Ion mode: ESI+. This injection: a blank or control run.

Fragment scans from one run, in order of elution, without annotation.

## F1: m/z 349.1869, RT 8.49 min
109.0665  13; 178.8808  4; 181.9459  3;
213.0740  6; 231.0929  6; 283.2951  5;
330.9372  6; 331.2827  4; 333.1934  4;
347.1630  7; 349.1851  100

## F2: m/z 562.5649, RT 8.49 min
87.0427  3; 119.0847  3; 133.9815  3;
151.1010  5; 178.1180  3; 220.0877  3;
254.0567  3; 265.1350  5; 279.1584  4;
281.2965  23; 282.2793  21; 283.2816  13;
310.2911  6; 343.2398  3; 396.9867  3;
436.8775  6; 490.7171  3; 547.3259  3;
559.9573  4; 560.3783  3; 560.5430  5;
562.5663  100

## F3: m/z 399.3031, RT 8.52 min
133.9686  40; 147.1063  45; 149.1064  60;
151.0780  70; 169.0790  51; 170.9676  62;
183.0822  47; 188.9249  51; 193.0826  45;
209.0777  38; 237.8753  64; 253.1092  45;
277.2883  40; 303.1584  36; 377.9973  57;
379.0318  36; 396.2377  57; 397.2639  36;
397.2971  100; 397.3302  64

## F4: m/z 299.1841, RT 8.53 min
109.1016  6; 158.9628  10; 160.9087  10;
175.1495  6; 184.8905  17; 207.0941  7;
211.1530  5; 236.8683  7; 238.0087  7;
257.2419  8; 283.1795  11; 297.0918  5;
297.2902  5; 299.1844  100

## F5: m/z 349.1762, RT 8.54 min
99.0425  79; 125.0623  85; 216.0261  48;
272.1031  67; 282.2750  58; 291.1494  76;
294.1365  55; 310.3121  100; 347.1935  79

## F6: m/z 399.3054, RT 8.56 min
117.9597  4; 131.0811  5; 135.0010  4;
137.0543  3; 166.9562  4; 230.9194  4;
246.9202  3; 253.0713  4; 364.3806  3;
367.0044  3; 368.0011  4; 375.8120  3;
378.0032  12; 382.4007  3; 397.1812  3;
397.3337  3; 399.3067  100

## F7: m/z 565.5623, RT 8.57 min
221.0731  5; 236.2389  4; 241.9737  3;
262.9240  3; 266.1601  4; 281.2963  32;
282.2814  42; 283.2794  6; 310.3123  14;
311.3129  10; 319.1826  3; 324.3304  4;
327.3479  5; 400.7285  6; 437.3442  3;
505.3168  5; 532.6619  4; 561.4659  3;
562.5685  100; 563.3698  7; 563.5754  53;
565.5662  9

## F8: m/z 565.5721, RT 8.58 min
85.1029  5; 125.0695  6; 190.9148  6;
203.0982  6; 243.8452  5; 244.8464  8;
281.2943  57; 282.2806  70; 283.2800  7;
299.3090  5; 309.3239  15; 310.3125  32;
311.3168  5; 324.3404  9; 327.3331  11;
328.2505  5; 401.3020  9; 445.9166  5;
454.2029  7; 562.5690  100; 563.3815  5;
563.5671  53

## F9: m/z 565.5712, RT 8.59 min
203.0551  4; 226.1057  4; 229.0554  4;
255.1216  7; 258.8790  4; 281.2974  66;
282.2776  58; 283.2862  18; 309.3195  12;
310.3124  33; 314.2718  5; 324.3386  4;
327.3391  5; 328.2495  5; 437.2302  4;
448.9823  4; 562.0463  4; 562.5716  100;
563.1868  5; 563.3596  7; 563.5699  62;
565.5717  39

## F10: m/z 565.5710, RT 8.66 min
141.9284  4; 175.1319  4; 183.0622  4;
185.8857  4; 198.9052  4; 241.1748  5;
252.9729  4; 268.0954  4; 281.2931  47;
282.2801  48; 283.2862  16; 299.3022  10;
300.3087  7; 309.3276  16; 310.3124  21;
324.3350  8; 327.3384  16; 387.2948  4;
562.5669  100; 563.3684  8; 563.5701  51;
565.5673  57

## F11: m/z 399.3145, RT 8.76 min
99.0812  91; 115.9638  66; 117.9652  59;
133.9767  81; 151.0733  100; 173.0432  66;
190.1242  88; 239.1625  75; 271.1177  63;
275.1583  50; 275.9497  88; 277.1755  78;
295.1713  50; 303.9587  59; 311.9393  72;
317.8022  56; 332.9935  53; 353.0815  84;
377.8324  59

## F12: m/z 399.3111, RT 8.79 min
111.1162  11; 113.0773  4; 125.0999  4;
131.1001  4; 171.0550  4; 187.1527  4;
190.9058  8; 209.0841  5; 229.0827  6;
229.1487  4; 233.1151  5; 258.9395  4;
271.1678  4; 295.1566  5; 299.2511  5;
338.3878  3; 341.1859  4; 356.9961  4;
377.2514  3; 378.0116  5; 397.2880  13;
399.3080  100

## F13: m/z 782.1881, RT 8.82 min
108.0866  10; 115.0774  11; 162.9094  8;
241.1492  13; 268.9770  9; 277.1738  10;
285.0097  8; 299.0515  12; 301.0216  11;
339.2698  12; 349.2006  9; 360.0186  9;
374.1001  8; 389.2848  10; 400.0799  10;
410.3815  9; 449.1257  9; 732.4153  9;
738.6913  8; 743.1827  8; 780.1675  10;
782.1932  100

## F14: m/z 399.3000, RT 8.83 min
175.0251  37; 182.0636  46; 190.9088  35;
203.1829  48; 244.9258  48; 297.1421  37;
351.9588  35; 381.2359  37; 397.2436  76;
397.2908  100

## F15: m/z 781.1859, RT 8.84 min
80.9474  6; 169.0584  6; 190.9037  8;
239.1340  7; 297.0818  7; 299.0626  14;
300.0720  8; 327.1407  7; 343.0201  6;
355.0744  10; 360.0345  11; 371.1083  6;
372.1074  10; 373.1105  6; 374.0754  6;
374.1050  7; 614.9948  6; 677.5355  6;
680.4770  7; 778.6567  7; 779.4901  8;
781.1867  100

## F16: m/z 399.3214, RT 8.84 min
126.1005  85; 135.0793  96; 204.0134  100;
217.1026  92; 238.0173  85; 397.1877  92;
397.2176  96; 397.3325  73

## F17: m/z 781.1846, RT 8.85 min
112.0882  6; 113.1095  7; 145.1052  6;
170.8846  6; 262.8390  8; 271.1119  7;
275.0504  7; 287.0033  9; 299.0270  8;
311.1245  6; 358.8146  7; 371.0991  7;
372.0987  6; 373.0977  9; 452.7234  6;
467.3098  8; 609.0778  6; 613.9182  7;
638.6053  5; 678.3399  8; 779.2220  7;
781.1846  100

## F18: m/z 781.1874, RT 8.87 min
87.0537  13; 223.0621  31; 229.0676  14;
249.1507  13; 325.2179  13; 342.1588  13;
343.4196  14; 349.2473  15; 357.0728  15;
370.7987  12; 439.0163  13; 444.7018  16;
475.3487  16; 479.9122  18; 499.0283  13;
504.0877  14; 630.7542  16; 742.1236  14;
749.7103  14; 778.6584  15; 779.6133  36;
781.1910  100

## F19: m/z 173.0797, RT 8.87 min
128.1449  6; 146.0866  6; 173.0786  100

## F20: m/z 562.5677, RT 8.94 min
80.9484  4; 127.0698  4; 227.0841  3;
264.8704  4; 281.2560  4; 281.2947  47;
282.2805  95; 282.3221  6; 283.2851  5;
285.3119  3; 293.1153  3; 299.3065  22;
309.3303  7; 310.3092  59; 311.3215  10;
313.2217  4; 327.3383  13; 383.2337  5;
462.3003  4; 560.3179  4; 560.5729  8;
562.5686  100

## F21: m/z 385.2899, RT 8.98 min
80.9480  10; 82.9439  5; 118.9672  6;
123.0417  6; 133.0904  6; 137.0591  9;
142.0935  5; 150.0706  6; 165.1606  6;
173.0754  5; 179.0702  5; 184.8884  5;
265.1001  7; 283.1176  6; 310.8090  5;
321.3069  5; 338.3429  16; 342.7712  5;
349.1179  11; 356.9247  6; 363.8222  6;
385.2934  100

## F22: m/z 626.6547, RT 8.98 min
183.9535  5; 190.8983  5; 243.9416  5;
245.9588  4; 248.9118  4; 272.9350  4;
274.9352  5; 287.9459  7; 289.9420  6;
290.9257  6; 332.9377  4; 333.9987  4;
352.9532  5; 393.9739  6; 394.9697  4;
476.9966  5; 479.9820  4; 540.0158  6;
541.0052  15; 623.0333  100; 624.0341  38;
625.0421  8

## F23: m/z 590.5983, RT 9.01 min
154.0758  7; 180.9161  11; 190.8995  7;
217.0333  9; 223.1428  11; 264.2724  8;
278.2645  8; 281.0983  9; 281.2820  13;
282.2938  13; 295.1039  8; 309.3326  19;
310.3126  12; 311.3180  8; 338.9304  9;
382.7591  8; 542.8424  8; 544.8997  8;
587.2546  12; 587.5488  100; 588.5527  60;
590.5961  83

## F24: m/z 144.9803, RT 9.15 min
88.0829  6; 121.9436  6; 121.9657  100;
123.9641  7; 131.9654  17; 144.9817  27

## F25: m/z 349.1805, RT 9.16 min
98.9849  6; 163.0731  4; 185.0677  5;
195.1352  5; 248.8619  4; 258.1352  6;
326.3244  7; 347.2964  4; 349.1834  100

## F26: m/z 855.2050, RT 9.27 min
87.0400  11; 101.0717  7; 116.0837  9;
170.9487  8; 194.1187  7; 219.0105  9;
223.2227  7; 257.9499  8; 267.1275  9;
267.1761  13; 287.0052  8; 333.0326  12;
355.0668  10; 371.1017  18; 373.0991  16;
403.2456  10; 430.1229  9; 446.1301  10;
458.2936  9; 524.3252  10; 577.1151  7;
855.2136  100

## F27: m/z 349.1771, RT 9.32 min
107.0677  36; 152.0997  29; 165.0905  32;
185.0427  41; 223.1013  39; 305.1294  24;
305.9973  26; 347.1782  100

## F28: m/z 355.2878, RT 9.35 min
109.0732  4; 188.8998  7; 295.1567  5;
332.8668  6; 353.2189  4; 355.2832  100

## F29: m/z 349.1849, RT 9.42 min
133.0857  5; 270.0438  3; 291.1606  4;
347.1743  6; 349.1844  100

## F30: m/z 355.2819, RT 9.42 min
103.0737  5; 124.0390  7; 133.0762  7;
161.0830  9; 181.0820  7; 185.0865  8;
190.9037  5; 282.9008  7; 285.9056  11;
291.1543  6; 330.8755  6; 353.1904  9;
355.2828  100

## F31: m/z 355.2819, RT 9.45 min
121.0660  8; 135.0040  6; 135.1358  8;
190.9022  5; 256.0257  7; 291.2307  6;
339.1237  7; 355.2828  100

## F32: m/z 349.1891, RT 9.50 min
109.0754  3; 177.0892  3; 180.0621  4;
235.1272  4; 261.1460  2; 284.2167  2;
294.1162  3; 297.1474  4; 328.0618  4;
333.1964  3; 345.9624  3; 347.2054  6;
349.1853  100

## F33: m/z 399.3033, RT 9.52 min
80.9475  4; 113.9476  6; 115.9610  6;
190.9276  4; 198.0842  5; 228.0844  5;
246.9211  4; 251.9342  5; 351.9688  5;
353.0228  4; 361.3166  5; 378.0018  6;
378.0242  8; 397.2647  4; 397.2993  17;
399.3066  100

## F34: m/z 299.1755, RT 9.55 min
129.9890  100; 133.0851  50; 190.0659  59;
233.8918  50; 239.2119  48; 251.1290  59;
272.1190  41; 283.1825  55; 296.1928  43;
297.2032  45; 297.2384  41

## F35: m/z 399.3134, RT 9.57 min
131.0823  12; 133.9759  4; 191.8518  3;
203.0521  5; 221.1116  3; 235.1230  5;
237.1073  3; 251.1274  4; 271.1245  3;
271.9465  4; 370.6625  5; 384.1772  5;
397.2214  3; 397.2477  4; 397.2916  9;
397.3364  8; 399.3129  100

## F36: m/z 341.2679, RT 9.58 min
109.0751  6; 125.0583  5; 133.0835  6;
185.0648  4; 253.1379  13; 282.2863  5;
299.8662  5; 305.2063  5; 321.1706  5;
339.1368  9; 339.3526  10; 341.2668  100

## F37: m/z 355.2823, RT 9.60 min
98.9826  8; 103.0760  5; 124.0897  5;
163.0861  9; 165.0438  4; 168.0413  5;
195.0983  7; 223.1023  7; 240.9715  6;
255.1112  5; 267.1247  5; 336.8521  5;
337.2337  5; 353.1759  8; 353.2068  6;
353.2401  6; 355.2827  100

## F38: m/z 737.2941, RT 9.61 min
186.1289  10; 190.9086  8; 191.8990  9;
241.2150  7; 278.9424  9; 285.8270  8;
396.3449  9; 399.1770  8; 400.9881  9;
409.2094  8; 443.1944  10; 453.2855  7;
453.3985  7; 520.4847  9; 568.1844  8;
569.3777  100; 570.3397  16; 570.3832  42;
649.6910  7; 720.7127  10; 734.0295  10;
734.8947  10

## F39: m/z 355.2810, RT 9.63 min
94.0328  7; 142.9396  8; 190.8985  5;
284.1288  5; 296.1234  6; 338.1787  7;
353.3745  14; 355.2813  100

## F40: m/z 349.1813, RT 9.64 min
115.0707  5; 135.0799  3; 151.0968  4;
162.8960  3; 242.9976  3; 310.1902  3;
324.1198  3; 347.1455  4; 347.1836  3;
349.1833  100

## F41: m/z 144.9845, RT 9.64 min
102.9444  7; 103.9597  7; 121.9649  100;
122.9671  5; 123.9719  7; 131.9613  22;
144.9810  60

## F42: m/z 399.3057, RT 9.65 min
115.9620  5; 131.0804  2; 165.0517  3;
173.0807  3; 177.9141  4; 190.9080  4;
195.9072  3; 269.9482  3; 286.9247  2;
305.2051  3; 331.2120  3; 340.1382  3;
343.1243  4; 352.9587  2; 368.0018  10;
377.9951  8; 389.0166  3; 397.1852  3;
397.2157  3; 397.2879  10; 397.4824  3;
399.3089  100

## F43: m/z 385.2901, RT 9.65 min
82.9414  4; 93.0312  5; 123.0829  7;
158.0960  6; 183.0576  6; 193.0928  5;
212.9721  6; 213.1693  5; 217.9921  6;
237.2252  7; 242.1008  6; 255.1196  5;
268.9574  6; 311.1199  5; 327.1336  7;
338.3355  5; 339.0902  5; 339.3445  6;
346.8308  5; 383.2706  14; 383.3043  8;
385.2932  100

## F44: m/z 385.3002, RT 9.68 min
117.9609  41; 137.0754  33; 217.0990  49;
254.1583  20; 257.1219  20; 307.9091  29;
311.1569  23; 314.8859  26; 366.0174  21;
383.2751  100; 383.3156  25

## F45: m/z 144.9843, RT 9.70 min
121.9655  100; 123.1276  3; 131.9608  25;
132.9677  4; 144.9821  39

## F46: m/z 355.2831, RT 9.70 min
103.0744  5; 123.0803  7; 166.9835  4;
208.8718  5; 217.1095  5; 223.0968  5;
276.8766  5; 294.3060  5; 318.1289  4;
344.1801  8; 353.1999  6; 355.2822  100

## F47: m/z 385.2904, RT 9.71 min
148.9452  10; 184.8890  11; 239.1228  9;
330.2879  3; 356.1263  4; 383.1835  4;
383.2904  8; 385.2925  100

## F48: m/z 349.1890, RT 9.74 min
82.9445  57; 109.0303  73; 125.0206  100;
195.1000  67; 289.1396  77; 292.1453  57;
296.0774  60; 347.1793  83

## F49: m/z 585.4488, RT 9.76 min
80.9485  6; 82.9449  6; 107.0851  4;
140.0815  3; 147.0041  3; 175.0598  5;
192.0717  4; 208.9161  4; 211.0908  4;
248.9255  4; 265.9479  4; 267.1236  4;
280.2675  4; 281.2910  6; 325.3616  4;
400.1634  3; 415.2129  4; 582.7053  4;
583.1053  5; 583.3716  4; 583.4527  4;
585.4478  100

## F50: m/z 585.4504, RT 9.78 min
80.9493  2; 126.9391  2; 175.0726  2;
181.0869  2; 209.0114  2; 210.0700  2;
215.0934  3; 273.1133  2; 303.2514  2;
360.9662  2; 388.7779  2; 415.2365  2;
463.0757  2; 480.2441  3; 513.3682  2;
527.3898  2; 529.3338  2; 529.3864  2;
530.3911  2; 545.0145  3; 583.3712  3;
585.4493  100

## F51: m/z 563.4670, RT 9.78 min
139.0369  11; 139.0920  14; 191.1015  12;
209.1162  100; 210.1194  15; 229.9203  10;
237.1125  92; 279.2843  19; 281.2947  69;
282.2827  84; 283.2748  12; 293.1747  21;
310.3112  11; 310.3351  17; 311.3164  19;
507.4091  42; 508.4046  11; 560.5083  17;
561.3681  12; 561.4100  21; 561.9348  11;
563.4708  43

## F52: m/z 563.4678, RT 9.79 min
109.0273  13; 111.0771  26; 125.0629  22;
181.1226  21; 191.1031  32; 195.0979  23;
209.1182  40; 237.1097  51; 238.1116  15;
281.2971  99; 281.3263  13; 282.2783  100;
293.1748  13; 299.8835  15; 309.3285  14;
310.8127  19; 382.9100  13; 507.4095  26;
560.4453  15; 560.5214  13; 561.3590  20;
563.4666  86

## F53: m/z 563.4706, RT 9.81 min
202.0860  11; 209.1183  49; 226.9603  9;
237.1087  42; 238.1070  9; 281.2924  100;
282.2795  70; 292.0278  9; 293.1725  14;
310.3080  31; 328.2562  12; 337.1225  12;
341.2672  9; 431.1875  9; 499.0703  10;
507.4055  15; 507.4424  9; 524.3530  14;
560.5175  16; 561.3893  19; 561.4375  11;
563.4644  36

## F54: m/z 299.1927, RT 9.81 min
132.9856  62; 133.0643  100; 177.1149  68;
213.0771  88; 253.1660  65; 253.2311  100;
283.1901  74; 284.0719  50; 297.1263  62

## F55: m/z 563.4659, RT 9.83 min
82.9450  11; 197.0678  14; 209.1168  29;
219.0927  11; 237.1128  15; 253.0551  12;
277.0158  12; 281.2964  100; 282.2880  41;
283.2821  32; 284.2988  12; 287.9968  18;
293.1819  12; 310.3102  14; 326.1642  11;
393.0064  13; 422.1748  16; 446.3748  12;
507.4004  44; 560.5255  22; 561.4019  39;
563.4723  29

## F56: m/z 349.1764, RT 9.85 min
103.9466  69; 158.9657  69; 182.0858  87;
183.9952  100; 290.1302  87; 293.1378  53;
314.9208  84; 323.8837  66; 327.9873  62;
328.9369  66; 347.0230  94; 347.1685  69;
347.2600  59

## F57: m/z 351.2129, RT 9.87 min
107.0826  5; 117.9591  9; 209.0814  7;
278.1810  5; 294.1647  6; 333.1996  6;
349.1826  100; 351.2130  41

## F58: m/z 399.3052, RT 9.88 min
161.0989  2; 162.0127  3; 193.9184  3;
205.9262  3; 223.0953  3; 255.1207  4;
271.1108  2; 275.9245  3; 282.1097  2;
291.0201  2; 325.1646  3; 339.1938  2;
368.6626  3; 378.0047  3; 381.2073  3;
387.0023  3; 394.9659  3; 397.1078  3;
397.2264  3; 397.2925  2; 397.3373  4;
399.3074  100

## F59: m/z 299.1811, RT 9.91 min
84.0812  7; 129.9879  10; 139.0777  5;
183.0074  8; 184.2116  5; 211.0593  4;
231.1034  7; 243.0777  7; 253.1713  5;
253.9001  5; 283.1719  5; 299.1847  100

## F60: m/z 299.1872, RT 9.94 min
90.9848  7; 115.9633  7; 123.0407  5;
129.9882  5; 152.0603  5; 195.1217  9;
202.9899  7; 203.8797  4; 237.0997  5;
243.1825  6; 253.1796  10; 255.1371  6;
297.2397  21; 299.1852  100
